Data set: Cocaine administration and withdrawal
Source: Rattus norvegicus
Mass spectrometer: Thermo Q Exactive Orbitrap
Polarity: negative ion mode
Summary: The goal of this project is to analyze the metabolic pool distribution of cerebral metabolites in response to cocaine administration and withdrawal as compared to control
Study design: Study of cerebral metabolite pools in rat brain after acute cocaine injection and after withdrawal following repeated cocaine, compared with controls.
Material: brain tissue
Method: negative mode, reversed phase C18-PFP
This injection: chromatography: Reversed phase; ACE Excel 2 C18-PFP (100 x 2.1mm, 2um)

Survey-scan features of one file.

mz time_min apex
802.8 0.65 1.4e4
676.8 0.65 1.3e4
864.0 0.66 3.6e4
411.0 0.66 3.5e4
879.4 0.66 3.4e4
572.0 0.66 3.2e4
510.9 0.66 3.2e4
923.6 0.66 2.9e4
438.9 0.66 2.9e4
543.9 0.66 2.8e4
987.0 0.66 2.7e4
845.9 0.66 2.7e4
905.7 0.66 2.7e4
904.2 0.66 2.6e4
861.2 0.66 2.5e4
422.1 0.66 2.5e4
811.9 0.66 2.5e4
520.9 0.66 2.4e4
566.0 0.66 2.4e4
838.9 0.66 2.4e4
945.5 0.66 2.4e4
870.1 0.66 2.4e4
836.7 0.66 2.4e4
772.9 0.66 2.3e4
552.8 0.66 2.3e4
853.9 0.66 2.3e4
570.7 0.66 2.3e4
370.0 0.66 2.2e4
930.5 0.66 2.2e4
804.8 0.66 2.2e4
710.8 0.66 2.2e4
338.0 0.66 2.0e4
412.0 0.66 2.0e4
824.7 0.66 2.0e4
694.2 0.66 2.0e4
393.1 0.66 2.0e4
503.1 0.66 2.0e4
808.8 0.66 2.0e4
349.0 0.66 2.0e4
655.8 0.66 2.0e4
